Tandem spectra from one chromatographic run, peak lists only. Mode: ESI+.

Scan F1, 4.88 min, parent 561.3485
|Mass|Relative|
|---|---|
|97.1002|39|
|125.0957|81|
|139.0751|36|
|157.0871|77|
|171.1021|100|
|213.1094|65|
|227.1284|90|
|245.1383|64|
|355.2108|50|
|369.2275|36|
|373.2225|51|
|387.2365|41|
|401.2180|52|
|559.3220|82|

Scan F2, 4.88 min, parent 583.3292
|Mass|Relative|
|---|---|
|125.0976|24|
|171.0976|25|
|211.0938|26|
|213.1113|40|
|227.1258|41|
|263.1668|21|
|267.1546|25|
|395.2024|100|
|396.2114|42|
|409.2224|52|
|423.1988|20|
|424.1972|22|
|580.3577|32|
|581.3354|71|

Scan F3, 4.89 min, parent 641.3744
|Mass|Relative|
|---|---|
|91.0545|46|
|151.0726|47|
|181.0485|45|
|185.1293|49|
|191.1083|45|
|211.0946|51|
|213.1304|67|
|217.1275|49|
|225.1124|50|
|227.1268|59|
|397.2138|69|
|437.2118|45|
|453.2460|62|
|639.3376|100|

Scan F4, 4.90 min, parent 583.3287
|Mass|Relative|
|---|---|
|109.0691|23|
|123.0793|22|
|171.1001|23|
|211.0959|34|
|213.1095|26|
|227.1292|32|
|245.1365|29|
|245.1884|23|
|373.2255|25|
|395.2032|100|
|409.2190|54|
|410.2138|25|
|423.1973|40|
|581.3370|76|

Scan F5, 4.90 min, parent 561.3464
|Mass|Relative|
|---|---|
|125.0954|43|
|139.0761|21|
|157.0871|24|
|171.1025|56|
|213.1125|43|
|227.1279|100|
|245.1375|30|
|355.2116|23|
|369.2287|21|
|373.2233|31|
|387.2368|26|
|401.2166|28|
|543.3138|22|
|559.3232|27|

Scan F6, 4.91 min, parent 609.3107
|Mass|Relative|
|---|---|
|125.0940|79|
|133.1006|60|
|167.1062|61|
|207.1007|64|
|209.0738|100|
|333.1739|62|
|339.1885|60|
|393.1898|70|
|437.2224|64|
|606.3151|62|
|606.3789|76|
|606.4195|65|
|607.3021|63|
|607.3659|92|

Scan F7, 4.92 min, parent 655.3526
|Mass|Relative|
|---|---|
|107.0849|28|
|135.0795|28|
|171.1007|36|
|184.0701|33|
|227.1256|37|
|241.1047|31|
|409.2067|28|
|421.2284|35|
|437.2177|49|
|455.2242|44|
|467.2272|45|
|593.3268|41|
|609.3177|33|
|653.3484|100|

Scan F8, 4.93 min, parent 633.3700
|Mass|Relative|
|---|---|
|109.1017|52|
|125.0957|94|
|135.0818|39|
|163.1133|37|
|171.1027|83|
|227.1278|100|
|245.1355|70|
|317.1697|42|
|399.2404|54|
|427.2276|36|
|445.2415|53|
|451.2707|36|
|631.3427|50|
|633.3622|58|

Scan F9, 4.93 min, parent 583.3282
|Mass|Relative|
|---|---|
|91.0583|24|
|111.0777|27|
|135.0808|38|
|165.0931|26|
|213.1113|24|
|227.1314|41|
|336.1848|26|
|363.1820|34|
|395.2028|26|
|429.2354|25|
|580.3140|36|
|580.3572|35|
|581.3252|100|
|581.3671|50|

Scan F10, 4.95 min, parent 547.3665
|Mass|Relative|
|---|---|
|97.1034|26|
|107.0859|39|
|125.0951|69|
|126.0976|27|
|153.0887|41|
|171.0998|68|
|227.1262|61|
|245.1392|37|
|249.1455|27|
|293.2085|25|
|359.2371|38|
|369.2274|37|
|387.2383|81|
|545.3408|100|

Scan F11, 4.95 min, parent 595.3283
|Mass|Relative|
|---|---|
|107.0833|39|
|125.0961|44|
|149.0590|31|
|179.1084|61|
|193.1187|35|
|209.0776|62|
|225.0985|30|
|337.2040|32|
|340.1810|32|
|351.1744|33|
|407.2005|56|
|409.2164|49|
|519.3196|31|
|593.3318|100|

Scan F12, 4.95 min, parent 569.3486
|Mass|Relative|
|---|---|
|105.0674|37|
|123.0794|37|
|125.0972|51|
|149.0954|33|
|171.0998|64|
|193.1226|35|
|227.1256|56|
|245.1556|36|
|249.1150|33|
|381.2250|75|
|409.2178|99|
|566.3670|38|
|567.2883|57|
|567.3453|100|

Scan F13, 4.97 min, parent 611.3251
|Mass|Relative|
|---|---|
|97.1027|11|
|107.0879|8|
|111.0783|7|
|125.0993|11|
|171.1002|12|
|197.0767|33|
|211.0941|34|
|213.1097|8|
|227.1286|12|
|228.1304|8|
|423.1972|100|
|424.1992|34|
|437.2127|56|
|609.3173|9|

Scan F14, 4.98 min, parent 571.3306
|Mass|Relative|
|---|---|
|107.0849|19|
|121.1028|15|
|131.0847|16|
|171.1005|23|
|227.1275|65|
|245.1361|15|
|291.1898|15|
|293.2085|20|
|367.2088|16|
|381.2199|26|
|383.2206|15|
|409.2177|15|
|568.3562|21|
|569.3268|100|

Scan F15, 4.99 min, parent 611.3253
|Mass|Relative|
|---|---|
|105.0715|13|
|126.0969|13|
|171.1001|23|
|191.1061|15|
|197.0789|24|
|211.0934|61|
|213.1112|17|
|227.1290|31|
|381.1895|13|
|423.2005|100|
|424.2036|29|
|437.2143|62|
|438.2151|17|
|609.3275|35|

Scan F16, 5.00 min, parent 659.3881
|Mass|Relative|
|---|---|
|107.0490|33|
|125.0966|60|
|145.0990|28|
|163.1114|42|
|173.0964|30|
|209.1176|33|
|227.1276|100|
|245.1410|31|
|265.1439|43|
|397.2245|44|
|415.2323|30|
|471.2576|29|
|475.3057|29|
|657.3473|29|

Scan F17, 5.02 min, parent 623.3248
|Mass|Relative|
|---|---|
|95.0850|18|
|97.1021|18|
|125.0950|24|
|209.0776|100|
|211.0910|53|
|227.1238|45|
|385.2050|18|
|435.2002|100|
|436.2020|37|
|437.2127|72|
|438.2188|32|
|620.3868|20|
|621.3379|27|
|621.3847|47|

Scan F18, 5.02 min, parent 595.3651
|Mass|Relative|
|---|---|
|123.0457|23|
|175.1111|23|
|211.0936|33|
|227.1279|43|
|267.1234|23|
|303.1125|27|
|353.2349|28|
|387.2438|25|
|407.2016|31|
|407.2455|31|
|409.2197|74|
|410.2244|28|
|437.2146|44|
|593.3325|100|

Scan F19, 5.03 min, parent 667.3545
|Mass|Relative|
|---|---|
|123.0385|54|
|123.0782|53|
|133.1006|53|
|147.1207|58|
|207.0978|51|
|209.1213|51|
|227.1262|54|
|267.1177|100|
|355.2169|59|
|391.2563|60|
|395.2218|54|
|493.2430|60|
|665.3461|76|
|665.3787|88|

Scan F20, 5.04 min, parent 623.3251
|Mass|Relative|
|---|---|
|125.0949|31|
|161.0960|33|
|191.1143|28|
|209.0790|100|
|211.0953|31|
|223.0992|20|
|227.1267|28|
|335.1804|21|
|435.1965|56|
|437.2150|75|
|607.3693|28|
|620.3411|29|
|621.3428|41|
|621.3840|49|

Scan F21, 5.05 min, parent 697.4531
|Mass|Relative|
|---|---|
|105.0706|35|
|133.0998|27|
|259.1251|30|
|261.1830|28|
|281.0768|27|
|425.2270|29|
|491.3134|38|
|492.2943|25|
|495.3016|33|
|509.3182|100|
|510.3259|32|
|511.3237|26|
|695.4018|55|
|695.4371|45|

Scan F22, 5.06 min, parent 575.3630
|Mass|Relative|
|---|---|
|107.0849|24|
|125.0959|60|
|153.0915|13|
|171.1029|78|
|172.1069|18|
|227.1282|100|
|228.1298|19|
|245.1374|37|
|363.2170|13|
|369.2241|25|
|387.2360|45|
|399.2378|20|
|415.2296|17|
|539.3227|14|

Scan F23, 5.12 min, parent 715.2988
|Mass|Relative|
|---|---|
|117.0327|15|
|137.0596|20|
|138.0614|4|
|145.0288|63|
|146.0329|4|
|149.0605|8|
|151.0372|3|
|151.0779|5|
|177.0547|100|
|178.0569|11|
|189.0899|5|
|203.1062|6|
|247.0572|3|

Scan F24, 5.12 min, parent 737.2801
|Mass|Relative|
|---|---|
|137.0587|53|
|145.0247|51|
|177.0537|67|
|199.0381|65|
|261.1903|47|
|333.1980|56|
|397.2150|51|
|421.2512|58|
|493.2404|58|
|543.1929|68|
|733.4426|56|
|734.4937|60|
|735.3560|100|
|735.4082|87|

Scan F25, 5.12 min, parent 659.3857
|Mass|Relative|
|---|---|
|97.0654|16|
|107.0834|16|
|109.0997|16|
|125.0945|29|
|171.1021|33|
|181.1194|19|
|189.0867|18|
|227.1291|100|
|228.1254|18|
|373.1984|16|
|397.2228|17|
|403.2537|16|
|415.2369|18|
|641.3602|17|

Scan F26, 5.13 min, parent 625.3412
|Mass|Relative|
|---|---|
|97.1009|11|
|125.0950|18|
|126.0945|6|
|151.1127|6|
|153.0908|6|
|171.1001|10|
|172.1031|8|
|211.0945|59|
|227.1281|35|
|415.2320|18|
|437.2130|100|
|438.2166|30|
|439.2206|7|
|623.3799|10|

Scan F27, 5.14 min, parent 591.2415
|Mass|Relative|
|---|---|
|119.0519|23|
|129.0686|25|
|137.0590|100|
|160.0519|29|
|161.0631|27|
|171.0793|42|
|203.1020|28|
|203.1315|23|
|205.0485|45|
|391.2097|23|
|407.2028|22|
|465.2519|24|
|589.3226|56|
|589.3654|38|

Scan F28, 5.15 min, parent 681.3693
|Mass|Relative|
|---|---|
|107.0843|29|
|163.1120|35|
|184.0717|37|
|191.1016|36|
|227.1272|44|
|267.1185|85|
|305.1310|38|
|339.2399|29|
|437.2159|77|
|493.2406|100|
|494.2443|36|
|678.3841|34|
|679.3421|43|
|679.4376|38|

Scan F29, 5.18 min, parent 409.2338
|Mass|Relative|
|---|---|
|129.0708|67|
|143.1273|77|
|151.1299|70|
|193.1017|66|
|220.0955|80|
|229.0471|100|
|247.1448|66|
|259.1768|67|
|282.8133|80|
|349.2050|69|
|353.1842|87|
|363.3287|82|
|389.2198|92|
|407.2434|87|

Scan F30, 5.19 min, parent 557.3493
|Mass|Relative|
|---|---|
|105.0701|68|
|107.0874|73|
|109.0996|85|
|171.1018|63|
|193.1183|68|
|195.0950|61|
|199.1111|65|
|295.1856|58|
|335.2136|54|
|375.2134|58|
|463.2859|64|
|555.2991|78|
|555.3380|100|
|557.3477|57|

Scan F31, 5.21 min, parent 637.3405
|Mass|Relative|
|---|---|
|137.0923|42|
|153.0903|35|
|157.1003|35|
|267.1582|36|
|293.2119|34|
|309.1671|50|
|321.1965|36|
|397.2172|64|
|437.2093|35|
|437.2702|38|
|449.2151|87|
|537.3112|34|
|635.3658|100|
|635.4164|72|

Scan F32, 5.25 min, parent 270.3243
|Mass|Relative|
|---|---|
|95.0831|24|
|122.0699|14|
|134.9701|16|
|151.0517|12|
|152.0603|12|
|156.1791|14|
|158.1895|100|
|159.1916|13|
|160.1721|12|
|162.0602|15|
|165.0791|12|
|180.0573|16|
|191.1749|11|
|255.1715|12|

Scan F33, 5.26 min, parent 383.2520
|Mass|Relative|
|---|---|
|95.0268|12|
|105.0694|19|
|123.0453|18|
|139.0012|12|
|164.0908|11|
|178.0774|12|
|191.1282|13|
|193.1237|100|
|205.1243|11|
|207.0398|13|
|259.1705|11|
|266.1316|11|
|283.1378|13|
|345.1958|11|

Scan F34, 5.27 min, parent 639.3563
|Mass|Relative|
|---|---|
|121.0985|25|
|125.0971|41|
|135.1157|37|
|171.1042|30|
|201.1309|29|
|211.0951|63|
|225.1101|33|
|277.1976|27|
|437.2162|26|
|438.2207|31|
|451.2354|100|
|452.2411|42|
|637.3001|34|
|637.3619|59|

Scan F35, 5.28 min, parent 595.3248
|Mass|Relative|
|---|---|
|95.0869|38|
|119.0871|46|
|125.0999|34|
|159.0817|34|
|193.1197|35|
|211.0958|36|
|227.1272|51|
|245.1384|34|
|321.1523|32|
|407.2027|42|
|437.2065|50|
|476.2323|33|
|592.3214|34|
|593.3488|100|

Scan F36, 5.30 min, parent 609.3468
|Mass|Relative|
|---|---|
|107.0859|31|
|109.0997|35|
|193.1199|40|
|205.1214|32|
|245.1355|36|
|250.1078|31|
|321.2021|39|
|367.1404|32|
|391.2166|31|
|421.2197|75|
|423.2367|31|
|437.2103|37|
|535.3214|33|
|607.3398|100|

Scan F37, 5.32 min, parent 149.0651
|Mass|Relative|
|---|---|
|50.8956|8|
|76.8862|9|
|89.9705|6|
|90.0025|7|
|104.0214|9|
|105.0135|8|
|105.0345|100|
|106.0317|8|
|135.0995|7|

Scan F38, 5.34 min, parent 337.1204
|Mass|Relative|
|---|---|
|105.0328|88|
|105.0686|39|
|107.0593|49|
|149.0586|85|
|160.9910|100|
|179.0005|72|
|181.0165|40|
|195.1437|45|
|215.0242|74|
|251.1122|59|
|271.2002|44|
|284.2934|45|
|288.3279|52|
|318.2049|39|

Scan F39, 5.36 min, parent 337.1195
|Mass|Relative|
|---|---|
|61.9917|55|
|105.0343|100|
|123.0915|53|
|129.0731|51|
|156.0489|54|
|160.9886|51|
|163.1125|55|
|179.0078|67|
|179.0553|48|
|192.1357|44|
|197.0121|50|
|249.1120|44|
|263.8979|47|
|293.2481|55|

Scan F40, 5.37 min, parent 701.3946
|Mass|Relative|
|---|---|
|109.1014|45|
|125.0958|34|
|165.0935|43|
|167.1048|37|
|227.1270|60|
|241.1572|35|
|277.1740|36|
|338.1120|34|
|373.2009|34|
|389.2338|35|
|539.3198|100|
|540.3264|36|
|698.4236|53|
|699.4177|40|

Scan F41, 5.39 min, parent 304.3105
|Mass|Relative|
|---|---|
|48.9871|7|
|90.8705|9|
|91.0526|33|
|111.0713|9|
|143.0415|9|
|193.1789|8|
|212.1526|9|
|212.2375|100|
|213.2386|18|
|215.0724|9|
|227.1339|10|
|228.1780|9|
|265.0975|8|
|289.1622|9|

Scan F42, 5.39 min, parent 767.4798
|Mass|Relative|
|---|---|
|211.0949|35|
|227.1272|64|
|233.1072|32|
|345.2029|27|
|353.2264|65|
|354.2328|28|
|381.2383|33|
|411.2341|47|
|437.2196|51|
|449.2520|33|
|450.2645|29|
|579.3477|100|
|765.4233|65|
|765.4334|90|

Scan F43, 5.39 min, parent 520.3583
|Mass|Relative|
|---|---|
|95.0054|9|
|124.9984|21|
|125.0561|10|
|184.0746|100|
|191.1024|12|
|211.1025|16|
|231.1132|10|
|265.1799|17|
|275.1208|11|
|281.1711|11|
|293.2063|11|
|405.2283|14|
|517.3142|20|
|518.3091|28|

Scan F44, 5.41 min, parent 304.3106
|Mass|Relative|
|---|---|
|77.0222|15|
|78.0220|11|
|91.0542|64|
|92.0555|12|
|98.0946|11|
|124.0353|14|
|134.1096|13|
|142.0781|13|
|155.0789|12|
|164.1037|13|
|202.0794|11|
|212.2371|100|
|213.2395|28|
|223.1088|12|

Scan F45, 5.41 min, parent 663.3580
|Mass|Relative|
|---|---|
|97.0991|21|
|107.0911|21|
|125.0963|18|
|171.0998|20|
|211.0919|22|
|228.1278|22|
|249.1098|100|
|277.1829|18|
|337.0994|26|
|351.2058|31|
|437.2158|46|
|475.2302|80|
|545.2994|19|
|661.4172|33|

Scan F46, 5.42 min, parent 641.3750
|Mass|Relative|
|---|---|
|125.0945|31|
|135.1162|52|
|163.1111|44|
|171.1037|47|
|209.1167|27|
|227.1283|100|
|251.1198|26|
|329.1719|25|
|330.1776|24|
|398.2275|24|
|415.2368|46|
|453.2496|38|
|623.3339|25|
|639.3323|33|

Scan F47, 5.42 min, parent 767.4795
|Mass|Relative|
|---|---|
|107.0866|63|
|227.1262|58|
|353.2269|72|
|365.1896|44|
|379.2179|35|
|411.2305|43|
|435.2600|39|
|561.3328|33|
|577.3140|44|
|579.3492|68|
|749.4274|36|
|764.4291|34|
|765.4213|100|
|765.5193|34|

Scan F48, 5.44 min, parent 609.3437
|Mass|Relative|
|---|---|
|109.1014|59|
|125.1007|50|
|193.1217|53|
|207.0997|50|
|266.1541|52|
|267.1202|52|
|293.1287|54|
|293.2122|49|
|337.1058|82|
|337.2109|58|
|421.2180|100|
|437.2141|78|
|606.3548|58|
|607.3461|77|

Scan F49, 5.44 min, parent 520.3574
|Mass|Relative|
|---|---|
|98.9865|3|
|104.1069|10|
|125.0004|22|
|184.0736|100|
|185.0762|5|
|258.1083|4|
|337.2722|3|
|502.3289|6|
|517.3145|5|

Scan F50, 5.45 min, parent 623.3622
|Mass|Relative|
|---|---|
|109.0705|32|
|125.0561|38|
|125.0958|39|
|135.0798|36|
|171.0993|35|
|209.1119|61|
|249.1389|33|
|319.2481|34|
|337.2381|35|
|349.2028|39|
|435.2323|100|
|437.2194|61|
|621.3322|51|
|621.4031|59|

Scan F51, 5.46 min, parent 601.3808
|Mass|Relative|
|---|---|
|97.1050|45|
|125.0957|60|
|171.1026|72|
|227.1317|88|
|245.1383|68|
|263.1550|49|
|333.1776|43|
|337.1020|69|
|377.1960|42|
|397.2237|63|
|417.2539|62|
|599.3171|51|
|599.3580|100|
|601.3732|98|

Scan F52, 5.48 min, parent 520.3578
|Mass|Relative|
|---|---|
|98.9841|10|
|104.1076|12|
|105.1092|8|
|125.0006|33|
|166.0632|8|
|172.1172|8|
|184.0734|100|
|186.0811|9|
|205.0812|8|
|261.1085|12|
|279.1838|9|
|517.3064|15|
|518.3118|16|
|518.3914|8|

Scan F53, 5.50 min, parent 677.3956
|Mass|Relative|
|---|---|
|121.1042|47|
|125.0554|49|
|125.0924|41|
|163.1097|39|
|171.1187|50|
|193.1173|43|
|197.1319|40|
|327.1908|39|
|347.0822|41|
|361.1961|40|
|425.2573|40|
|515.3169|82|
|516.3235|68|
|675.3768|100|

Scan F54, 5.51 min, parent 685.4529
|Mass|Relative|
|---|---|
|171.1024|31|
|175.1095|42|
|227.1295|25|
|279.1755|24|
|345.2138|25|
|367.1881|23|
|441.3138|25|
|511.3362|39|
|513.3283|34|
|559.3157|28|
|665.4088|23|
|682.3873|44|
|683.3641|57|
|683.4026|100|

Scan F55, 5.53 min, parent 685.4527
|Mass|Relative|
|---|---|
|125.0927|34|
|161.0899|35|
|175.1136|36|
|184.0738|35|
|227.1313|42|
|235.1322|35|
|261.1909|41|
|353.2321|37|
|379.2523|37|
|401.2356|32|
|495.2783|32|
|512.3557|34|
|683.3765|100|
|683.3873|75|

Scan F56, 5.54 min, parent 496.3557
|Mass|Relative|
|---|---|
|95.9225|7|
|104.1060|7|
|106.0737|7|
|124.9992|20|
|137.0968|11|
|173.1022|7|
|184.0733|100|
|185.0749|22|
|249.1462|8|
|293.1150|7|
|345.2150|7|
|493.2837|7|
|493.3003|9|
|494.3238|8|

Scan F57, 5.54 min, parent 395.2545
|Mass|Relative|
|---|---|
|104.9686|15|
|109.0705|19|
|128.0582|18|
|175.1122|15|
|177.1257|18|
|181.0855|16|
|194.0809|15|
|197.0816|17|
|207.9906|15|
|223.0998|15|
|228.0607|15|
|239.2614|15|
|249.1147|15|
|296.2951|100|

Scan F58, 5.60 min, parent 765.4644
|Mass|Relative|
|---|---|
|107.0859|43|
|121.1006|43|
|125.0954|55|
|171.1004|42|
|184.0792|47|
|211.0945|100|
|225.1075|41|
|351.2111|50|
|401.2255|42|
|425.2580|53|
|437.2109|47|
|497.2679|42|
|578.3278|53|
|763.4272|100|

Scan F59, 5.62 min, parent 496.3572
|Mass|Relative|
|---|---|
|104.1061|10|
|124.9991|22|
|166.0624|6|
|184.0736|100|
|185.0765|8|
|313.2729|7|
|478.3289|3|

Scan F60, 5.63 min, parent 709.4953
|Mass|Relative|
|---|---|
|153.0887|39|
|173.1363|51|
|184.0738|51|
|217.1419|42|
|227.1311|45|
|233.1522|49|
|293.2153|43|
|317.2120|49|
|375.1739|47|
|409.2542|44|
|421.2770|45|
|423.2428|39|
|693.4364|67|
|707.4031|100|

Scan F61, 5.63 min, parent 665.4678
|Mass|Relative|
|---|---|
|107.0849|65|
|109.1004|51|
|151.1126|47|
|153.0500|45|
|209.1189|51|
|245.1396|53|
|253.1442|39|
|280.1672|45|
|293.1559|53|
|379.2512|40|
|419.2997|42|
|663.3477|47|
|663.4080|100|
|663.4869|40|

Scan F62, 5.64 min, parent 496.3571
|Mass|Relative|
|---|---|
|98.9842|10|
|104.1062|15|
|123.0826|3|
|124.9998|41|
|131.0861|3|
|163.0168|4|
|166.0633|7|
|184.0729|100|
|185.0774|8|
|313.2705|3|
|478.3243|3|
|479.3275|4|

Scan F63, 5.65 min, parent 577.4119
|Mass|Relative|
|---|---|
|138.1046|23|
|142.1107|22|
|171.1029|45|
|215.1085|30|
|247.1362|24|
|267.1483|24|
|275.1205|25|
|349.1960|31|
|391.2439|23|
|403.2616|22|
|433.2508|27|
|503.2564|26|
|575.3185|58|
|575.3516|100|

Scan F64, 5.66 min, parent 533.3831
|Mass|Relative|
|---|---|
|175.1144|27|
|197.1371|32|
|213.1147|39|
|217.1454|27|
|227.1311|29|
|264.2080|36|
|278.0611|23|
|333.2089|26|
|347.2194|32|
|431.2695|29|
|466.2818|27|
|491.3055|23|
|530.3350|24|
|531.3604|100|

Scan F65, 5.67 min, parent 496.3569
|Mass|Relative|
|---|---|
|104.1084|19|
|125.0002|30|
|147.1158|7|
|153.0870|8|
|161.0971|6|
|166.0601|8|
|183.0771|8|
|184.0737|100|
|213.1622|6|
|258.1126|10|
|282.2770|7|
|313.2684|11|
|478.3280|7|
|494.2949|7|

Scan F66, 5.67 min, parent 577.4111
|Mass|Relative|
|---|---|
|193.1195|24|
|275.1223|24|
|291.1870|27|
|292.2071|26|
|293.2055|100|
|294.2159|39|
|303.1579|23|
|307.0956|47|
|311.2023|32|
|319.1988|29|
|417.2521|26|
|575.2610|25|
|575.3159|45|
|575.3474|51|

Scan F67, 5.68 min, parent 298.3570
|Mass|Relative|
|---|---|
|48.0218|21|
|97.0262|23|
|98.9741|20|
|107.0880|21|
|121.1007|24|
|154.9974|20|
|158.1885|68|
|160.1344|21|
|169.1717|22|
|184.2068|31|
|185.2016|19|
|186.2199|100|
|187.2346|31|
|291.0897|25|

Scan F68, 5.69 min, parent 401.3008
|Mass|Relative|
|---|---|
|91.0716|21|
|109.1024|22|
|149.0518|21|
|168.0897|20|
|184.0740|20|
|193.1210|21|
|235.0571|19|
|237.1808|22|
|245.0733|21|
|263.0880|19|
|283.2617|100|
|296.2982|20|
|313.1629|19|
|327.3147|19|

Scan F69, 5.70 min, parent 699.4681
|Mass|Relative|
|---|---|
|109.1024|24|
|121.0991|30|
|123.1186|28|
|149.0942|31|
|169.0985|28|
|187.1135|28|
|301.1339|30|
|405.2217|24|
|493.3279|48|
|511.3377|100|
|512.3380|51|
|681.4440|50|
|695.4294|29|
|697.4244|95|

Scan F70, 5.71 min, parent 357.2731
|Mass|Relative|
|---|---|
|51.9580|73|
|97.0653|66|
|121.1050|63|
|134.0268|59|
|147.1182|67|
|157.0939|100|
|181.1663|77|
|188.1186|69|
|228.1480|74|
|250.8978|66|
|286.1101|64|
|293.2106|70|
|318.1905|60|
|355.1522|74|

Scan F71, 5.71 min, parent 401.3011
|Mass|Relative|
|---|---|
|110.0948|12|
|112.0523|11|
|135.1143|17|
|146.0780|13|
|149.1027|13|
|158.1000|13|
|168.0458|11|
|176.0821|11|
|187.1543|14|
|209.0533|12|
|212.0339|12|
|283.2638|100|
|284.2607|30|
|296.2969|15|

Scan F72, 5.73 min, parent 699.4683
|Mass|Relative|
|---|---|
|159.0780|28|
|203.1451|25|
|211.0920|26|
|227.1270|27|
|227.1758|25|
|293.2096|32|
|355.1502|37|
|365.1367|38|
|431.2679|26|
|477.2728|25|
|511.3372|100|
|681.4337|78|
|682.4328|32|
|697.4327|79|

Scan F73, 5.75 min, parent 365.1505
|Mass|Relative|
|---|---|
|105.0380|100|
|107.0386|58|
|111.0441|51|
|135.0856|52|
|140.0393|61|
|147.9830|55|
|166.1333|59|
|186.1057|55|
|199.0969|56|
|225.0587|57|
|251.2097|56|
|262.0113|56|
|291.1880|53|
|356.1773|57|

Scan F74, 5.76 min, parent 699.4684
|Mass|Relative|
|---|---|
|105.0719|45|
|119.0827|46|
|161.1307|50|
|229.1509|41|
|359.2274|43|
|361.1912|92|
|365.1381|58|
|493.3143|71|
|509.3202|42|
|511.3378|83|
|512.3147|50|
|681.4285|56|
|696.4016|43|
|697.4285|100|

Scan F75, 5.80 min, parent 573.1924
|Mass|Relative|
|---|---|
|142.0988|25|
|143.0843|34|
|179.1110|28|
|186.0974|33|
|227.1333|27|
|233.0804|68|
|234.0791|27|
|291.1955|37|
|305.2091|63|
|333.2049|28|
|381.0917|100|
|385.2309|29|
|451.1422|32|
|485.2615|31|

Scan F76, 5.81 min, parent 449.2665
|Mass|Relative|
|---|---|
|118.0800|66|
|125.0205|57|
|128.0335|57|
|139.0479|61|
|147.0771|78|
|240.0526|60|
|241.1693|63|
|249.1222|63|
|277.1936|58|
|301.2739|63|
|338.1892|58|
|385.2513|65|
|387.2993|98|
|447.2752|100|

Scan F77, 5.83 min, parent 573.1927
|Mass|Relative|
|---|---|
|107.0879|81|
|209.1182|56|
|217.0992|57|
|230.1648|55|
|262.1496|63|
|262.7166|60|
|265.1444|100|
|284.1723|58|
|291.1869|96|
|305.2030|56|
|307.1425|77|
|367.2658|60|
|385.2280|74|
|571.3654|99|

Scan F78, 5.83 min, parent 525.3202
|Mass|Relative|
|---|---|
|133.1028|20|
|163.1098|26|
|174.1373|27|
|177.1655|27|
|205.0585|19|
|205.1240|23|
|215.1493|19|
|238.1585|18|
|251.1348|24|
|327.1992|23|
|329.2636|19|
|523.0792|22|
|523.3223|100|
|523.3613|36|

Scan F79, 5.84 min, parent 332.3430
|Mass|Relative|
|---|---|
|91.0544|37|
|92.0600|5|
|105.0735|6|
|108.0572|6|
|147.8546|7|
|178.0824|6|
|178.2045|5|
|190.9849|6|
|223.8727|6|
|240.1327|6|
|240.2691|100|
|241.2724|26|
|277.1794|6|
|326.7388|5|

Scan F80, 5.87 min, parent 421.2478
|Mass|Relative|
|---|---|
|72.9074|10|
|122.0631|13|
|130.1551|11|
|145.1013|9|
|157.0915|9|
|179.9475|9|
|203.0523|15|
|211.8339|11|
|221.0523|19|
|321.1454|100|
|322.1361|13|
|363.2978|10|
|367.1895|9|
|419.2798|17|

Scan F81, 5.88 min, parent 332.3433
|Mass|Relative|
|---|---|
|91.0544|53|
|92.0552|13|
|118.0713|15|
|119.0739|10|
|121.1246|11|
|163.1122|11|
|167.9889|12|
|177.0834|14|
|232.1723|11|
|240.2686|100|
|241.2682|20|
|241.3011|12|
|300.1186|13|
|308.1608|11|

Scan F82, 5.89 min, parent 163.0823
|Mass|Relative|
|---|---|
|48.9412|10|
|104.9863|11|
|105.0344|100|
|106.0366|6|
|107.0344|9|
|120.0807|8|
|123.0450|8|
|131.0687|8|
|134.0960|10|
|148.1135|10|
|150.1242|5|

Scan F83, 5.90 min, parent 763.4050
|Mass|Relative|
|---|---|
|146.9820|8|
|193.1235|5|
|203.0447|6|
|221.0562|7|
|303.1591|5|
|321.1412|24|
|365.1344|32|
|366.1413|10|
|419.2779|7|
|421.2323|100|
|422.2342|25|
|423.2707|21|
|424.2820|4|
|761.4180|6|

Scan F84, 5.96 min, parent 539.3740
|Mass|Relative|
|---|---|
|107.0863|88|
|129.0692|40|
|171.0995|99|
|173.1320|37|
|175.1489|48|
|185.0733|34|
|232.1389|34|
|268.1267|52|
|291.1657|34|
|343.9917|35|
|345.1324|34|
|536.3142|39|
|536.3748|37|
|537.3376|100|

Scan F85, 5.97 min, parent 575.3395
|Mass|Relative|
|---|---|
|95.0868|45|
|219.1049|43|
|237.1007|46|
|259.1540|42|
|261.1136|44|
|291.1933|40|
|331.1838|100|
|335.1802|41|
|365.1342|65|
|387.2137|40|
|391.2039|42|
|573.3042|73|
|573.3264|63|
|573.4009|45|

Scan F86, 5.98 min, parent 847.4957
|Mass|Relative|
|---|---|
|125.0946|40|
|313.2730|39|
|347.0895|52|
|405.1346|51|
|429.1757|59|
|497.3061|59|
|591.2263|100|
|637.3677|36|
|659.3628|77|
|685.4202|86|
|686.4140|42|
|808.0092|42|
|845.5033|61|
|845.5516|34|

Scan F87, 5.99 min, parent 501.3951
|Mass|Relative|
|---|---|
|66.0471|34|
|97.1083|35|
|125.0936|38|
|159.1220|65|
|171.1035|73|
|204.0998|36|
|217.1584|34|
|227.1252|94|
|231.1278|56|
|245.1365|100|
|301.2011|37|
|313.2720|91|
|375.1906|34|
|499.3462|54|

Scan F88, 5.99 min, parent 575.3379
|Mass|Relative|
|---|---|
|125.1002|42|
|153.0880|51|
|193.1123|40|
|209.0790|40|
|227.1295|41|
|245.1416|72|
|247.1161|49|
|261.1120|47|
|311.2667|39|
|331.1893|85|
|365.1371|39|
|573.3016|100|
|573.3470|57|
|573.4072|77|

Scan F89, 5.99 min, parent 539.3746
|Mass|Relative|
|---|---|
|125.0974|20|
|145.0988|20|
|151.0758|27|
|153.1252|20|
|161.1397|21|
|211.0935|25|
|221.1554|20|
|222.1294|26|
|245.1363|30|
|255.2376|20|
|267.1539|40|
|536.3207|22|
|537.3384|100|
|537.4324|21|

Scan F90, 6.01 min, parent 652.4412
|Mass|Relative|
|---|---|
|121.0654|4|
|124.9996|12|
|166.0650|4|
|168.0926|5|
|184.0735|100|
|185.0773|9|
|211.1208|4|
|333.1720|4|
|365.1389|13|
|449.2880|5|
|465.2989|6|
|470.2441|4|
|649.4313|8|
|650.3782|8|

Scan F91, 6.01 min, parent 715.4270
|Mass|Relative|
|---|---|
|97.1024|17|
|125.0946|29|
|171.1020|17|
|175.1462|30|
|209.1144|18|
|231.1279|18|
|313.2742|27|
|401.2396|18|
|405.2282|17|
|455.3687|100|
|456.3735|36|
|537.2772|18|
|712.4219|18|
|713.4263|48|

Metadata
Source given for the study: LapTop
MS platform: maXis
Study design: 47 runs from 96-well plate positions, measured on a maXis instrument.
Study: LapTop v2
MassIVE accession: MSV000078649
